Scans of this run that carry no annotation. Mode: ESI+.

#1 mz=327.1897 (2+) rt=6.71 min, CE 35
{"ms2": [[70.0658, 100], [72.0815, 71], [112.0873, 19], [127.0868, 25], [249.1454, 54], [255.1448, 19], [329.1935, 26], [400.2299, 62], [497.2824, 16], [554.3049, 18]]}

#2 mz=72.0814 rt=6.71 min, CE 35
{"ms2": [[53.0394, 3], [55.0550, 100], [56.0503, 6], [56.0584, 2], [57.0581, 33], [72.0815, 68]]}

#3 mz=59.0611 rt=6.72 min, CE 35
{"ms2": [[55.4262, 2], [56.0059, 2], [59.0611, 100]]}

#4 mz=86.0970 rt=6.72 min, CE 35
{"ms2": [[57.0580, 17], [69.0707, 58], [79.8879, 13], [86.0970, 100]]}

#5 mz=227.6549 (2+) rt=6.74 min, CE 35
{"ms2": [[70.0658, 50], [82.0657, 65], [84.0814, 89], [86.0970, 74], [110.0717, 43], [130.0865, 46], [156.0769, 72], [181.1335, 100], [244.1655, 46], [341.2182, 30]]}

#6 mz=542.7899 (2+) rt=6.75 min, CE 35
{"ms2": [[86.0606, 13], [86.0970, 21], [129.1024, 45], [157.0973, 25], [188.0707, 100], [205.0973, 25], [244.1293, 16], [659.3104, 60], [660.3149, 21], [829.4161, 14]]}

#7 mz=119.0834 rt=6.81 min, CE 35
{"ms2": [[55.0550, 9], [72.0815, 100], [73.0849, 18], [99.0091, 1]]}

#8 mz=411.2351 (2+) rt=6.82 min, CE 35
{"ms2": [[70.0658, 100], [110.0716, 12], [127.0868, 45], [155.0816, 37], [187.1077, 43], [197.1035, 26], [209.1036, 14], [214.1299, 12], [244.1293, 16], [550.3458, 12]]}

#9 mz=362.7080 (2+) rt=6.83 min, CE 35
{"ms2": [[70.0658, 85], [72.0815, 85], [86.0969, 47], [118.0865, 37], [127.0867, 40], [129.1024, 53], [143.1179, 100], [304.8710, 39], [312.1665, 38], [317.1859, 39]]}

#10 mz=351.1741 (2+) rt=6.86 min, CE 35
{"ms2": [[70.0658, 100], [84.0814, 33], [120.0811, 26], [127.0866, 29], [129.1025, 49], [130.0863, 71], [204.1345, 34], [204.1655, 35], [304.8696, 37], [329.1941, 24]]}

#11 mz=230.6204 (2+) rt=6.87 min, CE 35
{"ms2": [[56.0503, 27], [61.0114, 14], [70.0658, 92], [74.0607, 10], [104.0532, 37], [175.1190, 29], [184.1081, 100], [213.0870, 11], [272.1715, 12], [329.1930, 36]]}

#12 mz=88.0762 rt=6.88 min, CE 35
{"ms2": [[68.0262, 1], [68.0838, 1], [70.0658, 2], [70.8832, 1], [70.8954, 1], [70.9144, 1], [70.9177, 1], [72.0451, 1], [73.8802, 1], [88.0762, 100]]}

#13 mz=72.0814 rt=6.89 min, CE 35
{"ms2": [[53.0394, 3], [55.0550, 100], [56.0502, 6], [56.0583, 1], [57.0581, 29], [72.0814, 68]]}

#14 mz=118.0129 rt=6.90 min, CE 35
{"ms2": [[55.0550, 8], [72.0815, 100], [73.0849, 1]]}

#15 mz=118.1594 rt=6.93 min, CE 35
{"ms2": [[55.0551, 7], [72.0815, 100], [73.0848, 3]]}

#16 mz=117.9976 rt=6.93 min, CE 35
{"ms2": [[55.0550, 8], [72.0815, 100], [73.0848, 2]]}

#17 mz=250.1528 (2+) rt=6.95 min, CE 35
{"ms2": [[70.0658, 100], [72.0815, 37], [143.1182, 31], [175.1190, 25], [232.1549, 22], [255.1454, 17], [304.8649, 18], [312.1667, 15], [329.1931, 38], [400.2307, 32]]}

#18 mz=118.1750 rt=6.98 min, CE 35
{"ms2": [[55.0550, 7], [72.0814, 100], [73.0847, 2]]}

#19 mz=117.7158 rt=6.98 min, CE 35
{"ms2": [[55.0550, 8], [72.0814, 100]]}

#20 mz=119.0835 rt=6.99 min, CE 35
{"ms2": [[55.0550, 7], [62.9277, 2], [67.0958, 2], [72.0814, 100], [73.0786, 2], [73.0847, 16], [76.9063, 2], [100.9829, 2]]}

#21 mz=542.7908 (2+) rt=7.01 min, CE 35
{"ms2": [[86.0607, 32], [86.0971, 33], [129.1024, 95], [155.0816, 26], [157.0975, 32], [330.1593, 27], [498.2848, 31], [659.3109, 100], [660.3110, 38], [829.4160, 30]]}

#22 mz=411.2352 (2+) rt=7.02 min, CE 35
{"ms2": [[70.0658, 100], [127.0868, 41], [155.0815, 42], [187.1078, 58], [197.1031, 22], [203.4668, 16], [214.1301, 13], [229.1184, 14], [304.8686, 16], [550.3459, 16]]}

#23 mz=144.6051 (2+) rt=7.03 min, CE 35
{"ms2": [[60.0564, 33], [70.0658, 64], [85.0290, 72], [86.0970, 89], [99.0557, 63], [102.0554, 100], [116.0710, 43], [130.0975, 25], [175.1189, 99], [202.7954, 51]]}

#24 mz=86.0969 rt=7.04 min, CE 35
{"ms2": [[54.1788, 33], [54.2286, 35], [58.2197, 36], [59.5328, 34], [60.4888, 38], [60.5056, 40], [68.1117, 37], [69.0706, 67], [73.7344, 33], [86.0971, 100]]}

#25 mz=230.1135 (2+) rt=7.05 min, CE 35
{"ms2": [[56.0503, 9], [70.0658, 100], [104.0532, 16], [116.0708, 6], [133.0607, 11], [175.1190, 13], [184.1080, 20], [213.0870, 18], [230.1134, 43], [329.1931, 18]]}

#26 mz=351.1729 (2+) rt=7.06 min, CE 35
{"ms2": [[70.0658, 100], [84.0815, 21], [104.0532, 26], [127.0868, 25], [129.1025, 19], [130.0864, 56], [175.1191, 19], [279.1467, 45], [329.1925, 48], [460.2336, 44]]}

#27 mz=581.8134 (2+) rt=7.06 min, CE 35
{"ms2": [[86.0606, 47], [129.1024, 100], [143.0815, 37], [171.0765, 68], [183.1492, 65], [411.7261, 43], [496.7617, 76], [497.2644, 31], [555.2883, 39], [612.3100, 94]]}

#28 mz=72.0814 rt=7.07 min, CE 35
{"ms2": [[53.0394, 3], [55.0550, 100], [56.0503, 7], [56.0584, 2], [57.0581, 31], [72.0815, 69]]}

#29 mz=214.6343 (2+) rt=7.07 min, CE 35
{"ms2": [[55.0551, 7], [70.0658, 22], [72.0815, 100], [116.0708, 9], [127.0867, 16], [169.0761, 9], [175.1190, 38], [255.1454, 8], [272.1716, 13], [329.1932, 44]]}

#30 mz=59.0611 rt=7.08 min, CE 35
{"ms2": [[50.2141, 2], [53.3667, 2], [59.0612, 100]]}

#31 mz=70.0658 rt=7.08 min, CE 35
{"ms2": [[68.0502, 1], [70.0658, 100]]}

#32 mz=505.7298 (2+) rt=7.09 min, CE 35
{"ms2": [[70.0658, 100], [86.0606, 13], [127.0868, 11], [129.1023, 16], [155.0818, 22], [171.0764, 14], [242.1136, 11], [244.1292, 69], [244.1654, 13], [639.2735, 13]]}

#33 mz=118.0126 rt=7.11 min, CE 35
{"ms2": [[55.0550, 9], [71.0692, 1], [72.0815, 100], [73.0849, 1]]}

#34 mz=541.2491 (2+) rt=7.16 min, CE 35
{"ms2": [[86.0606, 48], [127.0867, 91], [129.1025, 62], [155.0815, 69], [171.0765, 92], [226.1183, 56], [284.1237, 47], [304.8717, 47], [497.2827, 100], [725.3939, 50]]}

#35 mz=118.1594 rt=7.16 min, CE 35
{"ms2": [[55.0550, 8], [72.0814, 100], [73.0848, 2]]}

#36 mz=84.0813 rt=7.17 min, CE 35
{"ms2": [[55.0551, 3], [56.0502, 14], [77.0224, 2], [84.0813, 100]]}

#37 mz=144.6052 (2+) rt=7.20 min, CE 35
{"ms2": [[60.0564, 30], [70.0658, 58], [86.0970, 100], [99.0557, 100], [100.0760, 26], [102.0553, 32], [116.0708, 38], [130.0979, 20], [158.0925, 22], [175.1190, 81]]}

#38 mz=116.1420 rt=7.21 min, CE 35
{"ms2": [[70.0658, 100], [71.0692, 3]]}

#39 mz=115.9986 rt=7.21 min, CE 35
{"ms2": [[70.0658, 100], [71.0692, 1]]}

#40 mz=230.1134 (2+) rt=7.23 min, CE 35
{"ms2": [[70.0658, 100], [102.0917, 2], [104.0533, 3], [116.0709, 23], [133.0609, 11], [175.1189, 3], [184.1079, 4], [195.0400, 3], [213.0869, 15], [230.1134, 37]]}

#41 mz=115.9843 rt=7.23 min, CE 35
{"ms2": [[70.0658, 100], [71.0692, 1]]}

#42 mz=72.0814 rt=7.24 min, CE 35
{"ms2": [[53.0394, 4], [55.0550, 100], [56.0502, 7], [56.0584, 2], [57.0581, 31], [72.0814, 73]]}

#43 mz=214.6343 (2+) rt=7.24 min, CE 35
{"ms2": [[55.0550, 7], [70.0658, 17], [72.0814, 100], [127.0868, 11], [175.1190, 38], [255.1449, 6], [272.1714, 14], [312.1664, 7], [329.1930, 45], [330.1969, 6]]}

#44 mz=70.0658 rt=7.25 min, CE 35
{"ms2": [[68.0502, 2], [70.0658, 100]]}

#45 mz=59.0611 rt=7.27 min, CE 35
{"ms2": [[56.6464, 2], [57.0907, 2], [59.0611, 100]]}

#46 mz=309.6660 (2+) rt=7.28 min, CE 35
{"ms2": [[70.0658, 22], [84.0813, 17], [86.0606, 16], [120.0809, 100], [177.1022, 84], [194.0844, 68], [225.0868, 42], [244.1654, 37], [301.1870, 29], [414.2346, 39]]}

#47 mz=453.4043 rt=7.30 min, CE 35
{"ms2": [[70.0658, 23], [72.0815, 1], [116.0708, 100], [117.0740, 2]]}

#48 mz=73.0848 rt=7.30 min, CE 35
{"ms2": [[53.0394, 3], [55.0550, 100], [56.0502, 6], [56.0584, 7], [57.0581, 29], [58.0614, 2], [70.0658, 3], [73.0848, 5]]}

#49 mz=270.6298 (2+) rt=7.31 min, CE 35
{"ms2": [[70.0659, 23], [75.0560, 22], [110.0716, 85], [129.0660, 19], [152.0342, 14], [152.0566, 30], [156.0768, 100], [186.0874, 15], [206.4633, 17], [253.6033, 20]]}

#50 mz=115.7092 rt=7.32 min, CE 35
{"ms2": [[70.0658, 100]]}

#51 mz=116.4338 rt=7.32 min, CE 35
{"ms2": [[70.0658, 100], [71.0692, 4]]}

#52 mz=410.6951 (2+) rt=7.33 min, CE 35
{"ms2": [[70.0658, 100], [86.0970, 14], [116.0709, 18], [127.0868, 38], [129.1023, 24], [132.0658, 15], [147.1126, 24], [155.0815, 24], [229.1186, 26], [260.1967, 43]]}

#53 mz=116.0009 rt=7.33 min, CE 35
{"ms2": [[70.0658, 100], [71.0692, 1]]}

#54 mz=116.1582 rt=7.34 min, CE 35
{"ms2": [[70.0658, 100], [71.0692, 3]]}

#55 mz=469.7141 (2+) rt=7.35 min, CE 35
{"ms2": [[70.0658, 100], [116.0709, 85], [127.0864, 29], [147.0765, 46], [155.0816, 31], [159.0764, 34], [171.0765, 43], [202.2261, 32], [268.1294, 28], [304.8745, 33]]}

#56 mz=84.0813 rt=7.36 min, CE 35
{"ms2": [[55.0548, 4], [56.0503, 11], [67.8912, 5], [84.0814, 100]]}

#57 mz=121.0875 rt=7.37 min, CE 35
{"ms2": [[73.0759, 3], [74.0792, 100], [121.0876, 33]]}

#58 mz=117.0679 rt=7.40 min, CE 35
{"ms2": [[70.0658, 100], [71.0692, 16], [72.0815, 3]]}

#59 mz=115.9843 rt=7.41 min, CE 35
{"ms2": [[70.0658, 100], [71.0691, 2]]}

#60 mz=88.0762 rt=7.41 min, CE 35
{"ms2": [[60.9122, 1], [68.0590, 1], [70.0659, 2], [72.0451, 1], [88.0762, 100]]}

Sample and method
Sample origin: Bacteroides thetaiotaomicron
MS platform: Thermo Q-Exactive HF
Material: microbial cells
Strain: ATCC 29148
Treatment: 13C-labelled inulin tracer
Method: HILIC-HRMS
Time: 24 h
Title: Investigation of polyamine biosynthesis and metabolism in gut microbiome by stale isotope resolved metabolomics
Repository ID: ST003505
